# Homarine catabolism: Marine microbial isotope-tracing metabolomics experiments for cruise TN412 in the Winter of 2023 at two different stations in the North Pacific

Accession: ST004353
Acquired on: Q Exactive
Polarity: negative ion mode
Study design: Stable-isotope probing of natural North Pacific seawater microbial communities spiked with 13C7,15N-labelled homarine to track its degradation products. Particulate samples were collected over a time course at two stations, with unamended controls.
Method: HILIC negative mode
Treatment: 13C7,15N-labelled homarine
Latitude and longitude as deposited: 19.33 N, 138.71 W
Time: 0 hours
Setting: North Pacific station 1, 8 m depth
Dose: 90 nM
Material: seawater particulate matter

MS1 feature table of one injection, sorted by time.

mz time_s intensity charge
107.024 618 1.5e5 -
122.035 618 1.5e5 -
110.035 618 1.3e5 -
144.056 618 1.1e5 -
177.078 618 8.5e4 -
116.024 618 8.5e4 -
187.097 618 7.4e4 -
125.035 618 7.2e4 -
67.029 618 5.7e4 -
138.874 619 2.2e5 -
135.894 619 6.6e4 -
184.927 619 6.3e4 -
135.970 620 4.6e4 -
244.083 621 3.0e5 1
61.115 621 1.2e5 -
166.036 621 5.0e4 -
155.001 622 2.9e5 -
61.001 622 1.8e5 -
172.841 623 1.7e5 -
286.912 623 5.3e4 -
197.807 624 2.4e5 -
195.810 624 2.2e5 -
74.961 624 4.9e4 -
94.924 626 4.5e5 -
174.839 626 2.5e5 1
210.931 626 7.2e4 -
312.909 626 6.0e4 -
214.859 626 6.0e4 -
212.948 626 5.0e4 -
212.940 626 4.5e4 -
208.934 627 1.7e5 -
206.845 627 1.1e5 -
204.848 627 6.7e4 -
61.027 627 5.4e4 -
188.879 628 1.2e5 -
190.876 628 7.2e4 -
214.081 629 1.0e5 -
114.019 629 4.6e4 -
97.040 630 1.1e5 -
130.040 630 4.5e5 -
136.051 630 3.9e5 -
120.056 630 3.6e5 -
148.051 630 3.6e5 -
90.009 630 3.5e5 -
121.051 630 3.4e5 -
163.062 630 3.3e5 -
157.051 630 3.3e5 -
122.035 630 3.2e5 -
133.051 630 3.1e5 -
105.045 630 3.1e5 -
68.013 630 3.1e5 -
171.067 630 2.9e5 -
118.040 630 2.7e5 -
159.067 630 2.6e5 -
134.035 630 2.5e5 -
66.008 630 2.3e5 -
82.029 630 2.2e5 -
93.008 630 2.2e5 -
150.066 630 2.0e5 -
107.024 630 1.9e5 -
123.055 630 1.9e5 -
81.045 630 1.8e5 -
175.062 630 1.8e5 -
110.035 630 1.8e5 -
124.051 630 1.8e5 -
65.997 630 1.7e5 -
186.078 630 1.7e5 -
95.024 630 1.7e5 -
189.077 630 1.4e5 -
121.040 630 1.4e5 -
111.055 630 1.3e5 -
198.078 630 1.2e5 -
61.017 630 1.2e5 -
146.071 630 1.1e5 -
149.046 630 1.1e5 -
111.019 630 9.8e4 -
177.078 630 9.8e4 -
187.062 630 8.7e4 -
99.019 630 8.0e4 -
186.850 630 5.6e4 -
117.019 630 5.5e4 -
110.925 631 5.1e5 -
186.882 631 1.1e5 -
222.815 631 8.8e4 -
228.806 631 6.9e4 -
282.771 631 5.3e4 -
226.809 632 1.3e5 -
208.843 632 6.6e4 -
188.847 632 6.1e4 -
346.891 632 4.6e4 -
330.919 632 4.5e4 -
61.017 633 1.5e5 -
96.921 633 1.1e5 -
214.080 633 9.3e4 -
284.768 633 5.0e4 -
224.812 634 1.6e5 -
132.867 634 7.8e4 -
212.862 634 5.9e4 -
190.844 636 4.6e4 -
168.916 637 8.2e4 -
195.810 639 1.7e5 -
144.869 639 1.7e5 -
61.002 639 1.2e5 -
162.838 640 3.2e5 -
160.841 640 3.2e5 -
197.807 640 2.9e5 -
121.051 640 1.2e5 -
196.064 640 9.4e4 -
170.913 641 7.7e4 -
134.864 641 4.8e4 -
61.017 642 1.4e5 -
61.998 643 5.7e4 -
136.051 644 1.1e5 -
246.057 645 2.5e5 -
80.916 648 2.6e5 -
160.841 648 2.3e5 -
162.838 648 1.9e5 -
289.070 650 1.4e5 -
248.053 650 1.2e5 -
291.067 650 5.6e4 -
109.040 654 3.3e5 -
217.048 654 1.6e5 -
110.035 654 1.6e5 -
61.001 654 1.3e5 -
181.071 654 5.3e4 -
219.045 654 4.7e4 -
118.040 655 1.8e5 -
160.051 655 6.3e4 -
132.056 656 4.2e5 1
186.078 656 9.9e4 -
198.078 656 8.5e4 -
202.073 656 6.2e4 -
76.987 656 6.1e4 -
177.078 656 6.0e4 -
173.046 656 5.9e4 -
146.035 656 5.9e4 -
96.056 656 5.7e4 -
133.040 656 5.1e4 -
225.089 656 4.6e4 -
160.062 656 4.5e4 -
120.056 657 2.4e5 -
121.051 657 2.1e5 -
133.051 657 2.0e5 -
171.067 657 1.6e5 -
175.062 657 1.1e5 -
144.056 657 9.5e4 -
89.013 657 8.6e4 -
327.120 657 5.8e4 -
161.082 657 5.5e4 -
130.040 658 2.6e5 -
90.009 658 2.1e5 -
93.008 658 1.6e5 -
116.024 658 1.0e5 -
189.078 658 8.8e4 -
187.062 658 7.2e4 -
183.067 658 4.5e4 -
92.024 659 3.5e5 -
154.017 659 1.7e5 -
157.051 659 1.7e5 -
159.067 659 1.6e5 -
65.997 659 1.1e5 -
150.066 659 8.4e4 -
119.024 659 5.1e4 -
286.880 659 4.6e4 -
65.013 660 4.3e5 -
145.051 660 3.9e5 1
91.029 660 3.4e5 -
131.035 660 2.6e5 -
122.035 660 2.2e5 -
136.051 660 2.2e5 -
134.035 660 2.2e5 -
163.062 660 2.1e5 -
148.051 660 2.0e5 -
110.035 660 1.9e5 -
68.013 660 1.8e5 -
107.024 660 1.7e5 -
66.009 660 1.6e5 -
147.067 660 1.4e5 -
105.045 660 1.4e5 -
82.029 660 1.4e5 -
82.040 660 1.2e5 -
124.051 660 1.2e5 -
95.024 660 1.2e5 -
69.008 660 1.2e5 -
121.040 660 1.1e5 -
149.046 660 9.7e4 -
123.055 660 9.7e4 -
173.082 660 9.4e4 -
108.019 660 8.8e4 -
81.045 660 8.3e4 -
161.046 660 7.9e4 -
172.062 660 7.6e4 -
138.066 660 7.0e4 -
146.071 660 6.9e4 -
162.066 660 6.9e4 -
125.035 660 6.6e4 -
104.024 660 6.6e4 -
80.024 660 6.0e4 -
172.028 660 5.9e4 -
190.073 660 4.9e4 -
137.035 660 4.9e4 -
216.089 660 4.7e4 -
84.019 660 4.7e4 -
86.024 661 7.4e4 -
111.019 661 6.1e4 -
111.055 661 5.6e4 -
96.008 661 4.4e4 -
167.020 662 2.9e5 1
184.062 662 4.7e4 -
140.046 662 4.5e4 -
61.017 664 8.9e4 -
245.043 665 1.5e5 -
214.081 665 4.7e4 -
135.029 666 2.2e5 -
106.922 671 4.8e4 -
87.008 672 1.4e5 -
203.056 672 6.7e4 -
125.945 672 5.4e4 -
462.990 672 4.8e4 -
107.035 673 2.7e5 -
195.976 673 2.0e5 -
121.051 673 1.2e5 -
131.035 673 8.5e4 -
112.984 673 8.2e4 -
301.983 673 6.2e4 -
329.483 673 5.3e4 -
74.939 674 2.2e5 -
114.919 674 1.6e5 1
97.972 674 5.2e4 -
140.975 675 2.5e5 -
142.972 675 2.4e5 -
87.971 675 2.3e5 -
89.968 675 1.8e5 -
193.978 675 1.5e5 -
197.973 675 1.2e5 -
144.969 675 8.2e4 -
123.948 675 5.0e4 -
117.018 676 1.9e5 -
303.980 676 5.0e4 -
286.106 677 5.1e4 -
184.007 678 3.2e5 -
126.903 679 6.4e4 -
144.869 680 2.3e5 -
146.866 680 1.9e5 -
88.003 680 6.0e4 -
92.959 681 4.1e5 -
188.879 681 2.2e5 -
159.905 681 1.8e5 -
206.845 681 1.7e5 -
186.882 681 1.7e5 -
168.916 681 1.5e5 -
113.923 681 9.6e4 -
190.877 681 8.5e4 -
208.934 681 8.0e4 -
93.960 681 6.2e4 -
78.918 682 2.3e5 -
197.807 682 2.3e5 -
195.810 682 1.9e5 -
94.956 682 1.6e5 -
170.913 682 1.5e5 -
61.017 682 1.3e5 -
199.805 682 1.1e5 -
74.961 682 6.8e4 -
132.867 682 6.6e4 -
108.936 682 4.7e4 -
134.894 683 3.9e5 -
80.964 683 3.4e5 -
132.983 683 2.9e5 -
80.916 683 2.2e5 -
150.950 683 1.4e5 -
152.947 683 7.3e4 -
123.055 683 5.3e4 -
61.001 684 1.6e5 -
208.941 684 7.3e4 -
115.003 685 4.8e5 -
71.013 685 1.6e5 -
89.023 685 7.7e4 -
112.998 685 5.7e4 -
129.018 686 4.2e5 -
115.039 686 9.7e4 -
141.000 686 8.4e4 -
115.075 687 1.6e5 -
85.028 687 1.6e5 -
117.018 687 9.3e4 -
91.029 689 4.3e5 -
205.159 690 9.5e4 -
156.000 690 7.0e4 -
145.051 691 3.8e5 -
120.056 691 3.6e5 -
92.024 691 3.5e5 -
148.051 691 3.5e5 -
121.051 691 3.4e5 -
105.045 691 3.3e5 -
68.013 691 3.2e5 -
130.040 691 2.8e5 -
163.062 691 2.7e5 -
118.040 691 2.6e5 -
133.051 691 2.4e5 -
136.051 691 2.2e5 -
82.029 691 2.2e5 -
150.066 691 2.1e5 -
157.051 691 2.1e5 -
122.035 691 2.1e5 -
90.009 691 2.1e5 -
81.045 691 2.0e5 -
123.055 691 1.9e5 -
110.035 691 1.8e5 -
159.067 691 1.6e5 -
162.067 691 1.5e5 -
175.062 691 1.5e5 -
65.997 691 1.5e5 -
95.024 691 1.5e5 -
107.024 691 1.4e5 -
111.055 691 1.4e5 -
121.040 691 1.3e5 -
124.051 691 1.3e5 -
189.078 691 1.3e5 -
177.078 691 1.2e5 -
172.062 691 1.1e5 -
133.040 691 1.0e5 -
149.046 691 9.3e4 -
97.040 691 8.7e4 -
89.013 691 8.6e4 -
202.073 691 8.3e4 -
173.046 691 8.3e4 -
67.029 691 8.0e4 -
183.067 691 7.7e4 -
135.055 691 7.5e4 -
119.060 691 7.3e4 -
146.035 691 7.3e4 -
190.073 691 7.3e4 -
96.056 691 7.0e4 -
111.019 691 6.6e4 -
161.082 691 6.6e4 -
125.035 691 6.4e4 -
225.089 691 6.1e4 -
243.099 691 6.0e4 -
94.029 691 5.6e4 -
108.056 691 5.4e4 -
220.944 691 5.4e4 -
201.078 691 5.2e4 -
184.062 691 5.1e4 -
138.030 691 5.1e4 -
158.046 691 4.9e4 -
96.008 691 4.8e4 -
174.077 691 4.7e4 -
185.083 691 4.5e4 -
258.944 691 4.4e4 -
131.035 692 3.3e5 -
134.035 692 2.3e5 -
171.067 692 2.2e5 -
147.067 692 1.8e5 -
93.008 692 1.4e5 -
186.078 692 1.3e5 -
138.066 692 1.2e5 -
144.056 692 1.1e5 -
146.071 692 1.0e5 -
116.024 692 8.8e4 -
187.062 692 7.5e4 -
161.046 692 6.4e4 -
210.078 692 6.1e4 -
114.019 692 5.9e4 -
216.089 692 5.0e4 -
171.138 692 4.5e4 -
65.013 694 4.7e5 -
82.040 694 2.7e5 -
66.008 694 2.3e5 -
108.019 694 1.4e5 -
137.035 694 7.8e4 -
166.054 695 3.1e5 -
101.060 695 1.1e5 -
61.004 696 5.7e4 -
95.975 697 1.9e5 -
88.039 697 9.9e4 -
61.017 698 2.2e5 -
117.091 698 7.6e4 -
171.006 699 8.3e4 -
318.096 699 5.0e4 -
134.960 701 2.2e5 -
214.081 701 1.6e5 -
172.062 701 5.8e4 -
129.055 701 4.7e4 -
208.934 702 1.1e5 -
194.905 702 9.1e4 -
96.984 702 6.0e4 -
78.966 702 5.6e4 -
192.950 702 5.0e4 -
170.996 702 4.9e4 -
116.949 702 4.4e4 -
95.979 703 3.5e5 -
154.947 703 2.6e5 -
96.976 703 2.3e5 -
159.067 703 1.3e5 -
173.957 703 7.8e4 -
210.931 703 5.2e4 -
146.024 703 4.6e4 -
126.002 703 4.5e4 -
132.056 704 5.1e5 -
71.013 704 3.3e5 -
121.051 704 2.7e5 -
